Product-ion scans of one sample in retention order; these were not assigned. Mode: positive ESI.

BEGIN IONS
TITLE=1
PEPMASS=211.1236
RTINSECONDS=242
193.055 999
169.052 944
154.048 231
211.124 177
138.101 149
167.037 149
98.026 139
194.057 122
183.128 117
70.025 116
170.056 97
86.061 86
185.050 79
115.022 59
168.043 59
140.022 53
114.059 45
166.040 42
192.046 42
END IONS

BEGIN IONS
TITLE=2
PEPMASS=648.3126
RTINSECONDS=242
648.312 999
229.137 598
244.112 580
324.086 577
551.256 309
326.197 275
296.089 229
183.126 223
116.040 210
70.026 200
298.143 199
211.124 140
217.100 137
147.051 115
120.049 106
281.115 102
230.093 98
438.166 98
245.108 98
280.132 97
552.263 93
215.119 92
169.110 85
230.139 85
646.325 83
299.137 82
263.124 76
389.175 73
END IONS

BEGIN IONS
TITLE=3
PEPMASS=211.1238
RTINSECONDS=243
169.052 999
193.054 807
211.123 205
167.036 190
154.048 177
138.099 164
194.058 113
183.128 101
170.055 101
192.046 79
98.027 77
70.026 59
185.047 59
115.022 50
168.043 46
166.041 44
END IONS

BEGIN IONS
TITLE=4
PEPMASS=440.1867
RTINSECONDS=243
280.130 999
185.048 274
281.133 232
213.046 202
167.036 94
308.127 60
195.034 55
214.049 48
324.123 46
END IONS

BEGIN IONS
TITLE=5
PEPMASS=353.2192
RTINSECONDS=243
353.220 999
351.204 447
193.075 338
291.077 130
335.208 115
70.026 82
116.039 75
245.066 49
86.061 49
351.167 45
207.090 44
231.106 43
72.042 38
185.111 33
175.064 31
110.038 29
130.973 29
273.064 29
235.151 28
123.087 26
130.037 25
259.153 25
263.074 23
194.079 23
131.057 22
183.056 22
223.108 22
333.192 22
END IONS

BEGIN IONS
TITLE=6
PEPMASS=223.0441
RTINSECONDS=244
208.991 999
207.012 695
190.979 638
209.993 195
192.976 108
210.990 107
169.009 89
208.013 81
151.000 67
191.978 66
130.974 66
196.955 52
214.971 49
166.997 48
189.001 47
73.009 45
170.991 45
112.960 42
95.050 41
END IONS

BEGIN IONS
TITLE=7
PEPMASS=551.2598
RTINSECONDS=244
280.130 999
308.127 270
281.134 211
264.097 114
244.112 100
213.046 81
309.130 72
185.049 61
147.050 45
292.094 45
END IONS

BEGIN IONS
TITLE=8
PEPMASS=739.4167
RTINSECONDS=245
229.136 999
301.117 740
273.120 676
398.175 307
183.126 216
211.124 140
274.122 136
230.139 131
302.120 129
439.285 93
399.178 84
70.027 54
407.196 46
511.262 40
END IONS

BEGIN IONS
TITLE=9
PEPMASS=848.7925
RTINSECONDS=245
229.136 999
86.061 814
556.765 793
560.338 791
473.271 760
673.421 722
244.112 639
820.496 561
388.247 527
326.196 459
827.431 455
317.205 446
557.274 434
592.285 423
379.206 421
821.497 401
459.286 399
215.121 384
712.863 383
183.127 376
728.364 370
713.364 356
845.401 351
615.270 350
342.180 350
211.125 347
101.037 333
245.100 331
END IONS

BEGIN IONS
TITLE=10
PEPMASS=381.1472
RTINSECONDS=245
105.001 999
231.105 186
381.147 177
209.098 146
304.105 141
146.007 102
280.129 93
106.004 86
185.048 68
237.094 65
163.037 56
186.080 49
116.039 46
END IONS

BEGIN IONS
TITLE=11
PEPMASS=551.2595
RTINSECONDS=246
280.130 999
308.126 274
281.133 234
244.112 100
213.047 91
264.098 72
309.130 71
185.048 68
147.050 53
END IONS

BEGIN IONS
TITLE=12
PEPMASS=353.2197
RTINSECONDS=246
353.220 999
351.202 227
158.066 190
335.207 124
116.039 122
175.097 112
340.248 74
70.026 68
259.154 65
298.225 59
211.031 58
208.090 55
310.107 54
291.074 52
203.088 50
254.101 45
193.075 43
336.209 42
351.137 32
110.040 32
112.055 31
292.091 30
231.108 30
95.051 28
225.046 27
235.149 27
185.110 26
159.095 26
END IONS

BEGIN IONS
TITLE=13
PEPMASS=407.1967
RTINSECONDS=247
407.196 999
351.132 178
352.136 42
405.255 29
310.177 23
405.221 21
110.039 19
338.172 17
120.048 16
308.108 14
181.078 11
188.017 11
211.129 11
211.103 10
323.136 10
322.128 10
350.123 9
91.021 9
103.020 9
121.070 8
170.031 8
363.199 8
130.973 8
404.240 8
116.039 8
389.213 8
143.058 7
END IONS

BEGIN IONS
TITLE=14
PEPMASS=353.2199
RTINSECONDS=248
353.221 999
351.203 260
335.207 115
70.026 95
158.064 83
175.095 69
185.109 62
116.039 54
130.971 48
115.055 47
211.029 45
270.170 42
336.215 42
157.077 41
110.039 40
351.136 38
91.020 38
119.056 38
237.148 36
229.038 34
121.001 34
194.098 33
254.102 31
209.103 30
223.033 30
203.087 30
105.036 29
131.057 29
END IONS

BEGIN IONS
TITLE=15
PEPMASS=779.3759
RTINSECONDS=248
308.127 999
280.130 679
309.129 199
472.235 168
281.133 123
226.099 98
355.150 56
473.239 42
END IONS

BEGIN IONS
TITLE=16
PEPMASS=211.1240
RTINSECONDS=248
154.048 999
211.124 761
138.100 686
98.026 585
70.026 575
183.127 380
114.061 342
86.061 276
155.130 240
169.052 234
193.056 177
167.038 154
130.972 114
127.057 107
153.041 95
166.094 93
122.994 90
165.115 72
125.042 66
194.097 66
155.052 65
72.004 65
99.034 64
184.125 63
139.103 59
123.064 57
170.054 57
105.037 56
END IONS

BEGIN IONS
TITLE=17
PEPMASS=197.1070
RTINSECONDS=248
154.048 999
98.027 422
124.082 416
169.110 407
70.026 398
197.107 392
153.040 200
141.111 180
137.041 129
100.041 81
152.083 73
126.049 72
99.028 67
72.042 65
181.053 48
111.995 44
121.049 41
155.052 41
END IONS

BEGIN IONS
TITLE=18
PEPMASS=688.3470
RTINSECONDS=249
335.139 999
363.136 449
183.126 424
211.124 364
336.142 215
326.196 160
268.057 130
364.139 105
116.039 97
229.137 93
460.192 87
212.127 55
184.130 55
240.060 43
END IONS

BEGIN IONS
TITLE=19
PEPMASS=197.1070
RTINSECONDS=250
154.047 999
98.027 513
70.027 432
197.107 430
124.082 364
169.109 199
141.109 128
137.042 103
72.042 101
153.042 88
100.042 83
155.043 78
142.096 68
180.077 67
98.942 63
126.049 57
99.059 50
108.037 49
126.012 49
152.079 49
124.988 45
132.930 43
135.055 40
195.091 40
END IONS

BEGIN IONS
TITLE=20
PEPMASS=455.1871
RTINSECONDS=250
280.130 999
185.049 313
213.046 275
281.133 258
296.090 253
212.062 95
167.036 94
308.126 59
195.033 56
297.093 54
END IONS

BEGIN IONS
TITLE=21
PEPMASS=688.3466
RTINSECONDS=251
335.140 999
183.127 420
363.136 396
211.124 350
336.142 237
326.195 166
229.137 129
364.139 123
268.056 118
460.192 106
116.040 98
240.061 58
70.026 55
184.130 48
212.127 42
END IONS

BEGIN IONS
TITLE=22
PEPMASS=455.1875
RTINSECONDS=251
280.130 999
185.048 285
213.046 245
281.133 240
296.089 223
167.036 114
212.062 79
195.034 68
297.092 67
308.127 48
262.116 43
214.049 42
END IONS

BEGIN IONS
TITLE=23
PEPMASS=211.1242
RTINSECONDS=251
122.054 999
154.047 614
138.100 502
211.123 443
98.027 395
70.026 388
183.126 266
169.053 202
114.061 190
86.061 160
121.045 157
155.128 130
193.055 107
123.056 105
153.040 103
209.132 102
135.061 86
194.092 75
148.985 61
155.059 58
127.057 50
139.102 50
185.048 47
197.110 41
END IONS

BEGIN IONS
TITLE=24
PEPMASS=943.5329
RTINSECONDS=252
423.355 999
441.367 942
424.358 346
442.368 285
203.159 175
140.991 170
217.175 148
599.393 142
221.172 126
147.039 120
405.344 115
163.035 99
177.140 89
129.026 85
159.003 84
229.137 78
247.190 77
383.320 77
189.142 71
149.107 66
191.158 66
219.153 64
233.172 62
315.256 62
201.143 61
215.161 61
600.394 61
425.365 58
END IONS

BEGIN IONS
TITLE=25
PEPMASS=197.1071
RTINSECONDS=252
154.048 999
70.026 727
98.026 625
197.107 431
124.083 385
169.108 385
153.040 277
72.044 169
141.111 165
152.079 150
100.041 122
155.052 107
125.084 92
91.018 67
180.079 65
124.989 60
135.059 57
112.080 54
137.043 54
98.941 53
END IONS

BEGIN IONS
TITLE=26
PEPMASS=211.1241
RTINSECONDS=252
122.054 999
154.047 228
121.046 176
98.026 167
70.026 155
211.123 123
138.100 121
169.052 121
183.126 58
86.061 54
114.060 53
END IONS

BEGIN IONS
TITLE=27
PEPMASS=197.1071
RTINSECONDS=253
154.047 999
124.082 620
70.026 517
98.026 446
197.106 308
153.039 255
169.110 199
141.111 187
111.996 110
100.043 104
137.042 84
72.041 73
152.079 61
170.069 54
136.066 50
135.064 45
195.094 42
126.048 41
155.049 41
130.973 40
170.114 40
END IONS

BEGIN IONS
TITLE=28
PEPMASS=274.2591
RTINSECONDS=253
274.259 999
256.247 211
106.053 104
88.041 65
230.229 45
257.247 36
70.026 29
102.060 29
161.046 28
117.039 26
191.058 26
148.985 25
120.051 24
179.062 20
130.974 19
91.018 19
212.124 19
237.098 17
162.053 16
END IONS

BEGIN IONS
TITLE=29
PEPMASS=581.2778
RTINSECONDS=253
531.743 999
581.276 597
579.349 584
229.136 472
532.245 418
508.735 410
297.110 401
324.195 376
285.229 328
215.119 303
467.214 280
116.040 278
578.335 257
522.738 253
70.026 236
120.049 228
433.185 218
523.728 193
395.692 191
523.237 188
211.122 186
292.226 162
532.743 148
351.204 146
308.126 145
419.191 142
320.222 136
482.727 134
END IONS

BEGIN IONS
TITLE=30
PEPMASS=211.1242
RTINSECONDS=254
122.054 999
154.047 563
211.124 471
98.026 429
70.027 420
138.100 366
114.061 247
121.045 241
183.127 194
169.052 173
86.061 148
153.039 106
155.128 96
148.985 79
72.005 76
130.971 74
193.053 74
155.056 66
127.058 63
167.035 62
92.986 60
111.994 52
105.001 50
91.020 47
185.046 47
194.091 47
166.095 44
140.116 41
END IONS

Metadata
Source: Staphylococcus sp.
MS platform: impact HD
This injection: medium: TSB; extract: SPE HLB, 100% MeOH elution; setting: human skin isolate; material: culture extract of skin isolate
Dataset: Human Skin Microbiome Isolates
MassIVE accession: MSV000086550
